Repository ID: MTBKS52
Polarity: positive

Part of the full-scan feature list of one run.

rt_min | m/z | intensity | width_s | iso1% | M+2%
7.70 | 115.965 | 1.9e1 | 5 | - | -
7.70 | 142.996 | 3.0e0 | 4 | - | -
7.72 | 184.985 | 1.3e1 | 4 | - | -
7.72 | 143.049 | 3.6e0 | 8 | - | -
7.73 | 139.990 | 1.9e1 | 5 | - | -
7.73 | 158.006 | 1.7e1 | 8 | - | -
7.74 | 100.009 | 6.1e0 | 2 | - | -
7.74 | 101.014 | 4.1e0 | 4 | - | -
7.74 | 125.989 | 3.2e0 | 5 | - | -
7.75 | 111.520 | 9.1e0 | 5 | - | -
7.75 | 945.162 | 2.0e0 | 3 | - | -
7.75 | 114.975 | 9.1e0 | 3 | - | -
7.75 | 598.316 | 5.1e0 | 2 | - | -
7.77 | 119.086 | 1.2e1 | 3 | - | -
7.77 | 117.965 | 8.3e0 | 4 | - | -
7.77 | 131.972 | 7.1e0 | 5 | - | -
7.77 | 176.981 | 6.1e0 | 4 | - | -
7.77 | 236.082 | 4.1e0 | 5 | - | -
7.77 | 1806.825 | 2.0e0 | 4 | - | -
7.78 | 115.970 | 1.9e1 | 5 | - | -
7.78 | 133.103 | 7.1e0 | 5 | - | -
7.78 | 102.034 | 5.4e0 | 4 | - | -
7.79 | 130.006 | 5.5e0 | 3 | - | -
7.80 | 100.511 | 2.1e1 | 13 | 15 | -
7.80 | 117.943 | 6.1e0 | 4 | - | -
7.80 | 126.966 | 5.1e0 | 3 | - | -
7.80 | 112.966 | 1.3e1 | 7 | - | -
7.80 | 102.012 | 4.1e0 | 6 | - | -
7.81 | 303.888 | 1.2e1 | 6 | - | -
7.83 | 172.000 | 1.5e1 | 9 | - | -
7.84 | 100.017 | 9.1e0 | 6 | - | -
7.84 | 223.981 | 5.4e0 | 6 | - | -
7.85 | 111.985 | 3.1e1 | 6 | - | -
7.85 | 114.969 | 1.0e1 | 5 | - | -
7.85 | 643.237 | 2.0e0 | 4 | - | -
7.86 | 111.520 | 1.2e1 | 10 | - | -
7.86 | 117.960 | 8.0e0 | 4 | - | -
7.86 | 187.960 | 4.1e0 | 6 | - | -
7.86 | 682.276 | 8.8e0 | 4 | - | -
7.87 | 639.243 | 2.8e1 | 8 | - | -
7.87 | 607.304 | 1.4e1 | 5 | - | -
7.88 | 142.963 | 4.2e0 | 3 | - | -
7.89 | 301.259 | 3.6e1 | 3 | - | -
7.89 | 531.305 | 2.7e1 | 5 | - | -
7.89 | 283.252 | 1.7e1 | 5 | - | -
7.89 | 149.957 | 6.1e0 | 5 | - | -
7.89 | 642.248 | 3.0e0 | 6 | - | -
7.90 | 257.232 | 2.3e1 | 5 | - | -
7.90 | 156.976 | 1.6e1 | 3 | - | -
7.91 | 550.306 | 3.8e1 | 9 | - | -
7.91 | 568.330 | 2.1e1 | 4 | - | -
7.91 | 169.979 | 1.7e1 | 7 | - | -
7.91 | 680.287 | 1.0e1 | 2 | - | -
7.91 | 391.286 | 5.1e0 | 3 | - | -
7.91 | 641.244 | 7.1e0 | 5 | - | -
7.93 | 139.989 | 1.8e1 | 5 | - | -
7.94 | 110.521 | 5.1e0 | 6 | - | -
7.95 | 111.986 | 2.6e1 | 5 | - | -
7.95 | 159.968 | 1.3e1 | 12 | - | -
7.95 | 112.519 | 7.1e0 | 4 | - | -
7.96 | 100.021 | 4.1e0 | 6 | - | -
7.97 | 637.244 | 6.8e0 | 3 | - | -
7.97 | 511.267 | 3.0e0 | 3 | - | -
7.97 | 101.966 | 3.0e0 | 5 | - | -
7.98 | 144.985 | 5.1e0 | 4 | - | -
7.99 | 115.971 | 1.9e1 | 6 | - | -
7.99 | 102.093 | 6.9e0 | 2 | - | -
8.00 | 169.986 | 1.8e1 | 6 | - | -
8.00 | 531.301 | 1.2e1 | 4 | - | -
8.01 | 301.259 | 2.6e1 | 6 | - | -
8.02 | 184.992 | 1.4e1 | 13 | - | -
8.02 | 112.518 | 7.1e0 | 4 | - | -
8.02 | 487.268 | 6.1e0 | 4 | - | -
8.02 | 208.943 | 4.1e0 | 4 | - | -
8.03 | 111.983 | 2.1e1 | 5 | - | -
8.04 | 100.014 | 5.1e0 | 5 | - | -
8.05 | 100.508 | 1.9e1 | 5 | - | -
8.05 | 115.965 | 1.9e1 | 9 | - | -
8.05 | 137.996 | 8.1e0 | 8 | - | -
8.05 | 126.963 | 7.1e0 | 4 | - | -
8.05 | 119.960 | 5.1e0 | 2 | - | -
8.07 | 139.992 | 1.7e1 | 6 | - | -
8.07 | 143.037 | 3.0e0 | 5 | - | -
8.08 | 101.013 | 4.1e0 | 3 | - | -
8.08 | 111.523 | 1.3e1 | 9 | - | -
8.08 | 165.992 | 9.4e0 | 4 | - | -
8.09 | 110.021 | 3.2e1 | 30 | - | -
8.09 | 158.008 | 1.6e1 | 5 | - | -
8.09 | 241.891 | 1.6e1 | 12 | - | -
8.09 | 391.295 | 5.1e0 | 4 | - | -
8.10 | 146.985 | 3.0e0 | 5 | - | -
8.11 | 110.017 | 2.4e1 | 6 | - | -
8.11 | 1123.322 | 3.0e0 | 5 | - | -
8.12 | 114.972 | 1.0e1 | 6 | - | -
8.12 | 153.988 | 7.1e0 | 2 | - | -
8.13 | 109.523 | 3.0e0 | 4 | - | -
8.13 | 145.934 | 1.7e1 | 7 | - | -
8.13 | 149.958 | 8.6e0 | 5 | - | -
8.13 | 110.521 | 8.1e0 | 4 | - | -
8.13 | 236.944 | 8.1e0 | 3 | - | -
8.14 | 140.957 | 6.1e0 | 7 | - | -
8.14 | 101.512 | 4.1e0 | 4 | - | -
8.14 | 118.090 | 3.0e0 | 4 | - | -
8.15 | 100.953 | 2.0e0 | 5 | - | -
8.17 | 101.971 | 2.0e0 | 4 | - | -
8.19 | 117.939 | 1.3e1 | 5 | - | -
8.19 | 114.018 | 3.0e0 | 6 | - | -
8.20 | 137.991 | 6.9e0 | 6 | - | -
8.20 | 101.008 | 5.1e0 | 3 | - | -
8.21 | 117.965 | 9.1e0 | 4 | - | -
8.22 | 109.023 | 3.0e0 | 7 | - | -
8.23 | 155.995 | 3.0e0 | 4 | - | -
8.24 | 102.102 | 5.1e0 | 5 | - | -
8.25 | 228.201 | 3.0e1 | 9 | - | -
8.27 | 111.987 | 1.7e1 | 11 | - | -
8.28 | 111.526 | 1.3e1 | 4 | - | -
8.29 | 143.042 | 3.0e0 | 5 | - | -
8.30 | 256.907 | 3.0e0 | 3 | - | -
8.30 | 263.878 | 2.0e0 | 4 | - | -
8.30 | 303.879 | 1.0e1 | 4 | - | -
8.30 | 236.952 | 9.1e0 | 6 | - | -
8.30 | 112.517 | 8.0e0 | 4 | - | -
8.30 | 100.020 | 6.1e0 | 4 | - | -
8.31 | 169.977 | 1.6e1 | 3 | - | -
8.31 | 125.967 | 5.1e0 | 5 | - | -
8.32 | 100.511 | 2.2e1 | 24 | - | -
8.32 | 111.521 | 1.5e1 | 4 | - | -
8.32 | 158.002 | 1.5e1 | 4 | - | -
8.32 | 113.015 | 9.2e0 | 10 | - | -
8.32 | 173.004 | 3.0e0 | 4 | - | -
8.33 | 102.129 | 5.6e0 | 5 | - | -
8.33 | 139.022 | 5.1e0 | 4 | - | -
8.35 | 149.958 | 8.6e0 | 4 | - | -
8.35 | 157.038 | 3.0e0 | 5 | - | -
8.36 | 145.936 | 1.3e1 | 3 | - | -
8.36 | 111.518 | 9.1e0 | 4 | - | -
8.37 | 143.962 | 1.4e1 | 7 | - | -
8.39 | 149.952 | 7.1e0 | 5 | - | -
8.40 | 245.882 | 2.0e0 | 5 | - | -
8.40 | 114.019 | 2.0e0 | 3 | - | -
8.41 | 142.993 | 6.1e0 | 7 | - | -
8.41 | 112.518 | 1.1e1 | 5 | - | -
8.41 | 102.013 | 6.8e0 | 3 | - | -
8.43 | 101.072 | 4.1e0 | 5 | - | -
8.45 | 271.196 | 5.1e0 | 2 | - | -
8.46 | 115.967 | 2.0e1 | 26 | - | -
8.46 | 303.878 | 7.2e0 | 4 | - | -
8.46 | 195.912 | 5.1e0 | 5 | - | -
8.46 | 113.519 | 2.0e0 | 4 | - | -
8.47 | 111.988 | 1.9e1 | 6 | - | -
8.47 | 143.966 | 8.7e0 | 4 | - | -
8.47 | 140.961 | 7.1e0 | 5 | - | -
8.48 | 129.952 | 3.0e0 | 4 | - | -
8.49 | 145.936 | 1.7e1 | 5 | - | -
8.50 | 139.995 | 2.4e1 | 4 | - | -
8.50 | 169.979 | 1.9e1 | 7 | - | -
8.50 | 115.963 | 1.6e1 | 4 | - | -
8.52 | 258.906 | 1.0e1 | 5 | - | -
8.52 | 178.991 | 4.1e0 | 4 | - | -
8.54 | 110.020 | 2.9e1 | 12 | - | -
8.54 | 159.969 | 2.7e1 | 5 | - | -
8.54 | 113.019 | 8.1e0 | 7 | - | -
8.55 | 102.034 | 6.2e0 | 5 | - | -
8.56 | 146.975 | 3.0e0 | 3 | - | -
8.57 | 171.996 | 1.5e1 | 10 | - | -
8.57 | 109.026 | 3.0e0 | 5 | - | -
8.57 | 291.190 | 3.0e0 | 4 | - | -
8.57 | 265.118 | 5.1e0 | 3 | - | -
8.58 | 184.988 | 1.4e1 | 4 | - | -
8.58 | 114.974 | 1.3e1 | 4 | - | -
8.58 | 497.309 | 3.0e0 | 5 | - | -
8.58 | 139.031 | 3.0e0 | 4 | - | -
8.58 | 498.292 | 2.0e0 | 5 | - | -
8.59 | 109.019 | 4.1e0 | 4 | - | -
8.60 | 241.890 | 2.3e1 | 8 | - | -
8.60 | 113.015 | 1.1e1 | 5 | - | -
8.61 | 111.984 | 2.5e1 | 6 | - | -
8.61 | 158.005 | 1.6e1 | 5 | - | -
8.61 | 140.998 | 1.0e1 | 3 | - | -
8.62 | 127.965 | 7.1e0 | 4 | - | -
8.63 | 100.018 | 8.1e0 | 3 | - | -
8.63 | 171.146 | 3.0e0 | 4 | - | -
8.64 | 111.524 | 1.6e1 | 20 | - | -
8.65 | 185.988 | 7.1e0 | 5 | - | -
8.66 | 228.202 | 4.1e0 | 6 | - | -
8.68 | 156.967 | 1.0e1 | 3 | - | -
8.68 | 199.994 | 8.6e0 | 5 | - | -
8.68 | 153.984 | 8.5e0 | 4 | - | -
8.69 | 142.968 | 6.1e0 | 7 | - | -
8.70 | 111.520 | 2.0e1 | 12 | - | -
8.72 | 184.984 | 1.7e1 | 7 | - | -
8.72 | 137.974 | 6.1e0 | 5 | - | -
8.73 | 241.889 | 2.2e1 | 6 | - | -
8.73 | 158.010 | 1.8e1 | 5 | - | -
8.73 | 169.978 | 1.5e1 | 3 | - | -
8.74 | 113.059 | 4.1e0 | 2 | - | -
8.75 | 158.004 | 2.1e1 | 5 | - | -
8.75 | 165.984 | 7.1e0 | 4 | - | -
8.76 | 100.017 | 7.0e0 | 9 | - | -
8.76 | 101.013 | 4.1e0 | 4 | - | -
8.78 | 156.971 | 1.3e1 | 7 | - | -
8.79 | 182.982 | 1.9e1 | 7 | - | -
8.79 | 115.967 | 2.4e1 | 7 | - | -
8.79 | 100.510 | 2.4e1 | 25 | - | -
8.79 | 171.996 | 1.8e1 | 3 | - | -
8.79 | 102.032 | 8.1e0 | 6 | - | -
8.79 | 303.891 | 6.6e0 | 3 | - | -
8.80 | 143.966 | 1.7e1 | 7 | - | -
8.80 | 112.520 | 1.3e1 | 8 | - | -
8.80 | 147.964 | 5.1e0 | 5 | - | -
8.82 | 112.960 | 1.9e1 | 10 | - | -
8.83 | 139.991 | 2.2e1 | 14 | - | -
8.83 | 184.984 | 1.8e1 | 9 | - | -
8.86 | 184.992 | 1.4e1 | 4 | - | -
8.86 | 100.964 | 4.1e0 | 4 | - | -
8.88 | 144.978 | 5.1e0 | 5 | - | -
8.91 | 111.985 | 2.3e1 | 14 | - | -
8.91 | 100.016 | 3.0e0 | 5 | - | -
8.92 | 102.511 | 4.1e0 | 8 | - | -
8.93 | 241.895 | 1.9e1 | 11 | - | -
8.93 | 102.021 | 5.4e0 | 2 | - | -
8.94 | 158.006 | 1.5e1 | 3 | - | -
8.94 | 127.977 | 6.6e0 | 3 | - | -
8.94 | 204.974 | 4.1e0 | 5 | - | -
8.95 | 102.130 | 3.0e0 | 4 | - | -
8.95 | 209.938 | 2.0e0 | 4 | - | -
8.95 | 159.968 | 1.3e1 | 3 | - | -
8.95 | 236.945 | 8.1e0 | 4 | - | -
8.96 | 184.992 | 1.8e1 | 4 | - | -
8.96 | 471.249 | 4.1e0 | 3 | - | -
8.97 | 112.515 | 7.1e0 | 5 | - | -
8.98 | 112.963 | 1.4e1 | 9 | - | -
8.98 | 274.866 | 5.1e0 | 6 | - | -
8.98 | 125.958 | 4.1e0 | 6 | - | -
8.98 | 304.909 | 3.0e0 | 4 | - | -
8.99 | 158.003 | 1.4e1 | 8 | - | -
8.99 | 101.075 | 6.1e0 | 3 | - | -
9.00 | 102.025 | 8.8e0 | 3 | - | -
9.00 | 102.095 | 6.1e0 | 8 | - | -
9.00 | 130.013 | 6.1e0 | 3 | - | -
9.00 | 163.078 | 4.1e0 | 5 | - | -
9.00 | 291.221 | 3.0e0 | 3 | - | -
9.01 | 404.215 | 2.8e1 | 5 | - | -
9.01 | 154.995 | 1.9e1 | 7 | - | -
9.01 | 111.523 | 1.5e1 | 6 | - | -
9.01 | 106.076 | 1.1e1 | 4 | - | -
9.02 | 114.976 | 1.2e1 | 3 | - | -
9.02 | 142.966 | 8.6e0 | 5 | - | -
9.02 | 275.199 | 4.1e0 | 4 | - | -
9.03 | 124.958 | 8.1e0 | 4 | - | -
9.03 | 386.202 | 6.1e0 | 6 | - | -
9.03 | 199.985 | 5.1e0 | 4 | - | -
9.03 | 192.998 | 4.1e0 | 2 | - | -
9.04 | 267.130 | 2.3e1 | 5 | - | -
9.05 | 466.229 | 2.7e1 | 5 | - | -
9.05 | 467.239 | 1.1e1 | 6 | - | -
9.05 | 112.518 | 1.0e1 | 7 | - | -
9.06 | 475.270 | 1.4e1 | 4 | - | -
9.06 | 115.970 | 1.8e1 | 11 | - | -
9.06 | 165.991 | 9.1e0 | 8 | - | -
9.06 | 129.959 | 4.1e0 | 4 | - | -
9.07 | 159.972 | 1.2e1 | 6 | - | -
9.07 | 113.020 | 8.1e0 | 6 | - | -
9.07 | 110.520 | 6.1e0 | 5 | - | -
9.08 | 121.066 | 3.0e1 | 10 | - | -
9.09 | 487.110 | 9.1e0 | 7 | - | -
9.09 | 455.250 | 2.0e0 | 4 | - | -
9.10 | 433.244 | 1.9e1 | 3 | - | -
9.10 | 106.069 | 4.1e0 | 3 | - | -
9.11 | 111.521 | 1.8e1 | 4 | - | -
9.11 | 369.185 | 8.1e0 | 6 | - | -
9.12 | 101.072 | 5.1e0 | 3 | - | -
9.12 | 185.976 | 3.0e0 | 3 | - | -
9.12 | 241.891 | 1.6e1 | 7 | - | -
9.12 | 112.962 | 1.2e1 | 4 | - | -
9.12 | 146.988 | 4.1e0 | 4 | - | -
9.13 | 486.097 | 1.2e1 | 3 | - | -
9.13 | 366.039 | 8.1e0 | 3 | - | -
9.13 | 122.072 | 5.1e0 | 6 | - | -
9.14 | 147.973 | 5.6e0 | 6 | - | -
9.15 | 242.898 | 3.3e0 | 4 | - | -
9.16 | 389.194 | 1.2e1 | 7 | - | -
9.16 | 488.285 | 8.1e0 | 3 | - | -
9.16 | 117.935 | 5.1e0 | 4 | - | -
9.16 | 406.196 | 3.0e0 | 4 | - | -
9.17 | 474.257 | 2.9e1 | 6 | - | -
9.17 | 169.973 | 1.2e1 | 4 | - | -
9.17 | 158.010 | 1.2e1 | 2 | - | -
9.17 | 127.968 | 5.1e0 | 5 | - | -
9.18 | 115.966 | 2.2e1 | 15 | - | -
9.18 | 159.967 | 1.6e1 | 4 | - | -
9.18 | 102.092 | 6.1e0 | 7 | - | -
9.18 | 102.035 | 5.8e0 | 3 | - | -
9.18 | 147.073 | 3.0e0 | 5 | - | -
9.19 | 154.995 | 2.2e1 | 5 | - | -
9.19 | 111.987 | 2.0e1 | 13 | - | -
9.19 | 101.507 | 3.0e0 | 11 | - | -
9.21 | 112.523 | 8.1e0 | 7 | - | -
9.22 | 113.018 | 1.0e1 | 3 | - | -
9.22 | 143.003 | 4.1e0 | 5 | - | -
9.22 | 489.247 | 4.1e0 | 6 | - | -
9.22 | 114.010 | 3.4e0 | 5 | - | -
9.22 | 170.985 | 3.0e0 | 5 | - | -
9.23 | 159.971 | 1.4e1 | 4 | - | -
9.23 | 377.134 | 3.1e0 | 5 | - | -
9.23 | 157.084 | 3.0e0 | 2 | - | -
9.24 | 184.985 | 2.0e1 | 10 | - | -
9.24 | 466.226 | 1.3e1 | 5 | - | -
9.24 | 201.010 | 7.6e0 | 6 | - | -
9.24 | 109.525 | 5.1e0 | 5 | - | -
9.25 | 110.021 | 3.5e1 | 37 | - | -
9.26 | 106.075 | 3.0e0 | 3 | - | -
9.26 | 147.075 | 3.0e0 | 4 | - | -
9.27 | 112.958 | 1.2e1 | 6 | - | -
9.27 | 145.934 | 1.2e1 | 5 | - | -
9.28 | 409.167 | 2.7e1 | 3 | - | -
9.28 | 487.102 | 8.1e0 | 4 | - | -
9.28 | 100.511 | 2.6e1 | 42 | - | -
9.28 | 440.115 | 3.0e0 | 3 | - | -
9.30 | 321.896 | 3.0e0 | 4 | - | -
9.30 | 102.122 | 3.0e0 | 5 | - | -
9.30 | 195.922 | 3.0e0 | 3 | - | -
9.31 | 158.011 | 1.5e1 | 4 | - | -
9.31 | 159.967 | 1.1e1 | 4 | - | -
9.31 | 102.014 | 6.4e0 | 3 | - | -
9.31 | 293.226 | 2.0e0 | 4 | - | -
9.32 | 228.263 | 4.1e0 | 4 | - | -
9.33 | 159.962 | 1.1e1 | 5 | - | -
9.34 | 241.888 | 1.5e1 | 6 | - | -
9.34 | 258.898 | 1.2e1 | 5 | - | -
9.34 | 139.028 | 5.1e0 | 5 | - | -
9.35 | 130.009 | 6.1e0 | 4 | - | -
9.35 | 110.517 | 5.1e0 | 8 | - | -
9.36 | 112.520 | 1.1e1 | 7 | - | -
9.36 | 176.967 | 4.1e0 | 6 | - | -
9.37 | 111.524 | 2.1e1 | 9 | - | -
9.37 | 102.091 | 7.1e0 | 5 | - | -
9.38 | 130.012 | 1.2e1 | 3 | - | -
9.39 | 165.991 | 9.1e0 | 7 | - | -
9.39 | 313.914 | 4.1e0 | 6 | - | -
9.39 | 293.869 | 2.0e0 | 6 | - | -
9.40 | 208.942 | 4.1e0 | 6 | - | -
9.41 | 115.969 | 2.6e1 | 12 | - | -
9.42 | 140.994 | 8.8e0 | 5 | - | -
9.42 | 102.097 | 3.0e0 | 4 | - | -
9.44 | 140.962 | 6.1e0 | 4 | - | -
9.45 | 139.994 | 2.1e1 | 6 | - | -
9.45 | 111.982 | 1.5e1 | 7 | - | -
9.46 | 138.986 | 5.1e0 | 6 | - | -
9.47 | 169.985 | 1.4e1 | 4 | - | -
9.47 | 101.070 | 4.9e0 | 6 | - | -
9.48 | 110.020 | 3.4e1 | 26 | - | -
9.48 | 201.008 | 7.1e0 | 3 | - | -
9.49 | 155.971 | 4.1e0 | 7 | - | -
9.50 | 111.524 | 2.0e1 | 6 | - | -
9.50 | 145.941 | 9.3e0 | 4 | - | -
9.52 | 145.967 | 6.8e0 | 5 | - | -
9.52 | 149.951 | 6.1e0 | 5 | - | -
9.52 | 137.990 | 6.1e0 | 5 | - | -
9.52 | 262.872 | 4.1e0 | 5 | - | -
9.54 | 130.009 | 1.3e1 | 4 | - | -
9.55 | 125.969 | 7.1e0 | 3 | - | -
9.55 | 102.091 | 5.1e0 | 8 | - | -
9.56 | 140.963 | 5.1e0 | 5 | - | -
9.56 | 169.981 | 1.2e1 | 5 | - | -
9.57 | 117.965 | 1.1e1 | 4 | - | -
9.57 | 102.027 | 8.1e0 | 4 | - | -
9.57 | 131.967 | 6.1e0 | 3 | - | -
9.57 | 253.922 | 2.0e0 | 7 | - | -
9.58 | 111.987 | 2.3e1 | 6 | - | -
9.58 | 201.005 | 9.1e0 | 3 | - | -
9.58 | 410.812 | 4.1e0 | 4 | - | -
9.58 | 153.125 | 4.1e0 | 3 | - | -
9.58 | 221.066 | 3.0e0 | 3 | - | -
9.58 | 124.959 | 2.0e0 | 3 | - | -
9.58 | 309.900 | 2.0e0 | 2 | - | -
9.61 | 115.971 | 1.7e1 | 5 | - | -
9.61 | 111.520 | 1.6e1 | 6 | - | -
9.61 | 128.032 | 3.0e0 | 3 | - | -
9.61 | 109.528 | 3.0e0 | 4 | - | -
9.62 | 213.895 | 4.1e0 | 4 | - | -
9.62 | 119.963 | 3.0e0 | 4 | - | -
9.63 | 101.509 | 6.1e0 | 3 | - | -
9.64 | 143.047 | 6.1e0 | 6 | - | -
9.65 | 114.021 | 5.1e0 | 5 | - | -
9.66 | 159.970 | 1.1e1 | 3 | - | -
9.66 | 144.985 | 3.0e0 | 6 | - | -
9.67 | 112.520 | 1.2e1 | 6 | - | -
9.67 | 101.070 | 8.1e0 | 5 | - | -
9.67 | 182.191 | 6.3e0 | 8 | - | -
9.67 | 304.907 | 2.0e0 | 4 | - | -
9.67 | 256.896 | 2.0e0 | 6 | - | -
9.68 | 117.963 | 1.0e1 | 5 | - | -
9.68 | 113.017 | 7.1e0 | 3 | - | -
9.68 | 176.979 | 5.1e0 | 4 | - | -
9.71 | 111.989 | 2.1e1 | 5 | - | -
9.71 | 101.011 | 7.0e0 | 2 | - | -
9.71 | 125.964 | 2.0e0 | 4 | - | -
9.72 | 159.970 | 1.9e1 | 3 | - | -
9.74 | 117.964 | 1.2e1 | 5 | - | -
